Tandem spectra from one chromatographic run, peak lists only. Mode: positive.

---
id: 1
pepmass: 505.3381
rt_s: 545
peaks:
  - [244.8923, 0.705]
  - [245.0636, 0.537]
  - [252.8823, 1.000]
  - [376.9788, 0.653]
  - [440.7405, 0.631]
  - [465.3080, 0.579]
  - [467.3286, 0.853]
  - [484.4845, 0.558]
  - [502.3902, 0.673]
  - [503.3022, 0.558]

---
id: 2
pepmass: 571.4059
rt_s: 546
peaks:
  - [113.1066, 1.000]
  - [268.1773, 0.182]
  - [311.8305, 0.182]
  - [403.2195, 0.193]
  - [458.3052, 0.178]
  - [515.3396, 0.174]
  - [531.3656, 0.208]
  - [568.3915, 0.193]
  - [569.4699, 0.436]
  - [571.3981, 0.803]

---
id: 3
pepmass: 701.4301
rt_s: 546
peaks:
  - [129.9655, 0.324]
  - [226.9516, 0.898]
  - [228.1465, 0.382]
  - [459.2751, 0.280]
  - [511.3835, 0.285]
  - [589.3127, 0.295]
  - [644.3549, 0.430]
  - [645.3698, 0.551]
  - [665.5631, 0.280]
  - [701.4271, 1.000]

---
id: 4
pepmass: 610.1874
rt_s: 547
peaks:
  - [147.0623, 0.502]
  - [149.0440, 0.886]
  - [266.9994, 1.000]
  - [268.9991, 0.502]
  - [285.0065, 0.958]
  - [355.0677, 1.000]
  - [356.0638, 0.803]
  - [418.9968, 0.518]
  - [607.4891, 0.518]
  - [608.4148, 0.845]

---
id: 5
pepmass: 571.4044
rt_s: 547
peaks:
  - [113.1059, 1.000]
  - [226.9483, 0.173]
  - [234.1817, 0.166]
  - [263.0616, 0.170]
  - [305.1881, 0.166]
  - [441.4799, 0.177]
  - [521.4879, 0.187]
  - [569.2694, 0.228]
  - [569.3483, 0.214]
  - [571.3987, 0.706]

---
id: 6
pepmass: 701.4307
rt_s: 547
peaks:
  - [108.0805, 0.410]
  - [158.9628, 0.986]
  - [191.1068, 0.403]
  - [226.9474, 1.000]
  - [343.1437, 0.396]
  - [512.2613, 0.446]
  - [645.3573, 0.547]
  - [664.4182, 0.381]
  - [698.9827, 0.396]
  - [701.4285, 0.518]

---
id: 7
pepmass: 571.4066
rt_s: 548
peaks:
  - [113.1063, 0.978]
  - [133.1020, 0.287]
  - [215.1903, 0.298]
  - [395.4518, 0.293]
  - [515.3412, 0.420]
  - [524.4060, 0.348]
  - [527.4049, 0.381]
  - [535.2779, 0.321]
  - [569.3698, 0.343]
  - [571.4135, 1.000]

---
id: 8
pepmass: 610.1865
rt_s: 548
peaks:
  - [149.0423, 0.580]
  - [221.0829, 0.456]
  - [266.9938, 0.554]
  - [281.0521, 0.378]
  - [283.2600, 0.430]
  - [285.0066, 1.000]
  - [299.0505, 0.549]
  - [344.9722, 0.368]
  - [356.0704, 0.575]
  - [402.9682, 0.549]

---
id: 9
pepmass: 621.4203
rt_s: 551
peaks:
  - [113.9629, 0.308]
  - [132.9872, 0.365]
  - [199.0968, 0.352]
  - [217.0868, 0.358]
  - [234.0542, 0.365]
  - [374.3210, 0.296]
  - [577.4318, 0.390]
  - [601.4059, 0.314]
  - [619.3689, 0.371]
  - [621.4178, 1.000]

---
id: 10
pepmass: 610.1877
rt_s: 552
peaks:
  - [149.0448, 0.690]
  - [175.9587, 0.540]
  - [266.9963, 1.000]
  - [269.0025, 0.540]
  - [285.0096, 0.584]
  - [299.0594, 0.682]
  - [299.0957, 0.513]
  - [357.0624, 0.876]
  - [401.9655, 0.876]
  - [607.4959, 0.637]

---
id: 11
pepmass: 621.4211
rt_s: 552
peaks:
  - [145.9567, 0.583]
  - [157.0779, 0.427]
  - [197.1300, 0.602]
  - [261.8782, 0.495]
  - [329.2365, 0.534]
  - [398.1794, 0.505]
  - [400.2633, 0.456]
  - [482.3048, 0.456]
  - [618.4076, 0.495]
  - [621.4161, 1.000]

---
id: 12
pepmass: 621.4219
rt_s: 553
peaks:
  - [133.9621, 0.672]
  - [212.1121, 1.000]
  - [307.1245, 0.746]
  - [311.3070, 0.582]
  - [340.3474, 0.791]
  - [383.8615, 0.642]
  - [388.6926, 0.612]
  - [456.2217, 0.582]
  - [579.4346, 0.627]
  - [599.6883, 0.597]

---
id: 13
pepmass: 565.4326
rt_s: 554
peaks:
  - [121.0957, 0.316]
  - [238.8530, 0.402]
  - [270.1824, 0.367]
  - [296.8385, 0.333]
  - [308.7907, 0.308]
  - [395.1747, 0.359]
  - [413.7672, 0.299]
  - [418.8028, 0.333]
  - [426.7504, 0.513]
  - [563.3741, 1.000]

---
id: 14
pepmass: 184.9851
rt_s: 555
peaks:
  - [98.9566, 0.524]
  - [98.9774, 0.422]
  - [116.9717, 0.283]
  - [118.9652, 0.235]
  - [126.9664, 1.000]
  - [127.9651, 0.307]
  - [145.0084, 0.265]
  - [145.9687, 0.247]
  - [162.9034, 0.229]
  - [169.0756, 0.235]

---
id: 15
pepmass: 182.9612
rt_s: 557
peaks:
  - [98.9576, 0.377]
  - [98.9834, 0.231]
  - [101.9471, 0.369]
  - [116.9697, 1.000]
  - [118.9677, 0.377]
  - [126.9673, 0.861]
  - [143.9582, 0.331]
  - [148.9635, 0.377]
  - [156.0818, 0.315]
  - [169.0731, 0.315]

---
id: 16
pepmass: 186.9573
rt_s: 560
peaks:
  - [59.0720, 0.449]
  - [97.9918, 0.633]
  - [116.9695, 1.000]
  - [118.9696, 0.439]
  - [128.0473, 0.663]
  - [130.9477, 0.490]
  - [132.9413, 0.582]
  - [134.0337, 0.602]
  - [168.9257, 0.490]
  - [171.0927, 0.592]

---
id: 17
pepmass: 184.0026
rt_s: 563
peaks:
  - [76.0844, 0.575]
  - [96.9384, 0.542]
  - [97.9686, 1.000]
  - [115.9754, 0.500]
  - [116.9461, 0.606]
  - [118.9417, 0.521]
  - [128.9418, 0.500]
  - [140.9505, 0.489]
  - [169.0780, 0.713]
  - [174.9962, 0.564]

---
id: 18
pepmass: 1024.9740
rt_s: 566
peaks:
  - [289.9279, 0.428]
  - [392.7250, 0.758]
  - [510.4024, 0.659]
  - [665.7064, 0.505]
  - [750.7037, 0.692]
  - [815.5068, 0.450]
  - [889.6113, 0.824]
  - [939.4576, 0.461]
  - [1001.9391, 1.000]
  - [1003.9797, 0.747]

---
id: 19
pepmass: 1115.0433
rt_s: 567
peaks:
  - [131.9562, 0.106]
  - [194.0331, 1.000]
  - [195.0297, 0.207]
  - [196.0296, 0.632]
  - [202.0168, 0.137]
  - [627.2741, 0.106]
  - [744.5486, 0.124]
  - [834.4927, 0.161]
  - [895.1709, 0.130]
  - [911.1837, 0.117]

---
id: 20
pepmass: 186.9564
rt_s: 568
peaks:
  - [97.9641, 0.291]
  - [98.9592, 0.291]
  - [100.9301, 1.000]
  - [103.0501, 0.250]
  - [106.9002, 0.233]
  - [130.9657, 0.227]
  - [132.9022, 0.320]
  - [141.9614, 0.267]
  - [145.9110, 0.221]
  - [155.0638, 0.360]

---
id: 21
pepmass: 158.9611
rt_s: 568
peaks:
  - [97.9701, 0.538]
  - [101.9478, 0.462]
  - [128.9328, 0.365]
  - [146.0745, 0.452]
  - [156.0842, 1.000]

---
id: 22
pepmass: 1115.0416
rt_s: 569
peaks:
  - [61.0510, 0.085]
  - [118.0140, 0.126]
  - [174.0103, 0.097]
  - [193.1235, 0.128]
  - [194.0348, 1.000]
  - [195.0347, 0.093]
  - [196.0308, 0.365]
  - [204.0247, 0.093]
  - [220.9450, 0.085]
  - [780.9198, 0.105]

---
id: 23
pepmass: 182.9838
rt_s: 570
peaks:
  - [98.9606, 0.505]
  - [101.9479, 0.495]
  - [105.9393, 0.409]
  - [113.9630, 0.914]
  - [116.9699, 0.441]
  - [126.9673, 1.000]
  - [139.9646, 0.398]
  - [155.0611, 0.398]
  - [168.9203, 0.484]
  - [169.0730, 0.409]

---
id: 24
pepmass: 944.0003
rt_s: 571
peaks:
  - [107.9999, 0.268]
  - [674.7193, 0.221]
  - [687.1846, 0.295]
  - [735.6257, 0.242]
  - [744.1039, 0.332]
  - [761.9916, 0.226]
  - [767.4958, 0.232]
  - [791.1769, 0.342]
  - [922.0063, 0.342]
  - [944.0031, 1.000]

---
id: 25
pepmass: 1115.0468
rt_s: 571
peaks:
  - [119.9507, 0.100]
  - [178.0268, 0.106]
  - [192.0167, 0.129]
  - [194.0342, 1.000]
  - [195.0299, 0.206]
  - [195.0619, 0.108]
  - [196.0321, 0.506]
  - [202.0056, 0.102]
  - [1024.6737, 0.102]
  - [1049.0602, 0.106]

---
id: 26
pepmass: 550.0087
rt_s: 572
peaks:
  - [97.9937, 0.857]
  - [115.9599, 1.000]
  - [184.9661, 0.649]
  - [276.9375, 0.636]
  - [341.9210, 0.584]
  - [353.7400, 0.624]
  - [395.4874, 0.766]
  - [409.8413, 0.636]
  - [421.8143, 0.662]
  - [430.2650, 0.662]

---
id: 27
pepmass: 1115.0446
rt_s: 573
peaks:
  - [107.9648, 0.225]
  - [150.9964, 0.248]
  - [160.9759, 0.225]
  - [194.0323, 0.905]
  - [195.0353, 0.360]
  - [196.0340, 1.000]
  - [202.0084, 0.234]
  - [238.1522, 0.230]
  - [294.9452, 0.234]
  - [855.0938, 0.234]

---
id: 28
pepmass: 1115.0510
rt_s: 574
peaks:
  - [85.9884, 0.176]
  - [110.0407, 0.200]
  - [174.0103, 0.275]
  - [178.0188, 0.156]
  - [192.0208, 0.342]
  - [193.7714, 0.176]
  - [194.0320, 1.000]
  - [194.1068, 0.159]
  - [196.0306, 0.885]
  - [301.1335, 0.163]

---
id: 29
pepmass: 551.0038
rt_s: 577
peaks:
  - [115.9578, 1.000]
  - [324.8348, 0.322]
  - [382.8604, 0.371]
  - [390.8662, 0.385]
  - [395.4838, 0.343]
  - [411.2491, 0.399]
  - [411.4833, 0.434]
  - [437.7957, 0.364]
  - [487.2531, 0.322]
  - [491.2021, 0.392]

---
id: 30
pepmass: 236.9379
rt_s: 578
peaks:
  - [133.9001, 0.546]
  - [138.9634, 0.423]
  - [140.9460, 0.508]
  - [151.9322, 0.431]
  - [165.8909, 0.415]
  - [167.9246, 0.423]
  - [168.9226, 1.000]
  - [180.9682, 0.461]
  - [181.9120, 0.423]
  - [233.1355, 0.385]

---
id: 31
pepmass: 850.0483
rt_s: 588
peaks:
  - [449.9515, 0.396]
  - [451.9380, 0.351]
  - [452.7211, 0.423]
  - [504.3681, 0.360]
  - [662.6291, 0.360]
  - [676.0270, 0.450]
  - [682.8033, 0.541]
  - [683.8127, 0.396]
  - [807.9349, 0.541]
  - [807.9921, 1.000]

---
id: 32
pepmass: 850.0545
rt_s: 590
peaks:
  - [236.9650, 0.659]
  - [357.3617, 0.539]
  - [524.4743, 0.483]
  - [549.2238, 0.527]
  - [554.2075, 0.549]
  - [562.3481, 0.517]
  - [655.9905, 0.571]
  - [676.9753, 0.472]
  - [770.9902, 0.494]
  - [807.9977, 1.000]

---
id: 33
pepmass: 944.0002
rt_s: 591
peaks:
  - [95.0042, 0.417]
  - [136.0714, 0.333]
  - [148.0175, 0.356]
  - [186.0233, 0.341]
  - [404.4916, 0.356]
  - [446.3784, 0.333]
  - [452.4968, 0.341]
  - [772.8149, 0.364]
  - [783.2969, 0.402]
  - [943.9885, 1.000]

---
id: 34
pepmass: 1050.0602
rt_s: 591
peaks:
  - [114.0967, 0.521]
  - [129.0518, 1.000]
  - [478.1613, 0.840]
  - [734.7405, 0.468]
  - [738.6627, 0.511]
  - [814.3314, 0.511]
  - [877.5366, 0.479]
  - [891.5128, 0.585]
  - [914.9794, 0.521]
  - [1005.9919, 0.521]

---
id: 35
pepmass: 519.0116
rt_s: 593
peaks:
  - [132.9457, 0.956]
  - [232.9254, 0.956]
  - [269.8126, 0.956]
  - [312.9631, 0.956]
  - [345.0673, 0.889]
  - [367.7910, 0.956]
  - [378.8317, 0.978]
  - [382.3652, 0.978]
  - [404.3111, 1.000]
  - [508.2058, 0.911]

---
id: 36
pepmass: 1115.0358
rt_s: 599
peaks:
  - [178.0134, 0.338]
  - [194.0348, 0.619]
  - [195.0329, 0.640]
  - [195.0924, 0.324]
  - [196.0294, 1.000]
  - [443.7874, 0.317]
  - [627.9274, 0.324]
  - [677.9489, 0.367]
  - [921.9702, 0.309]
  - [943.4704, 0.324]

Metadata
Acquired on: maXis
Dose: 10 µM
Extract: methanol
Run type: standard
Title: NIH Pharmacologically Active Library
Repository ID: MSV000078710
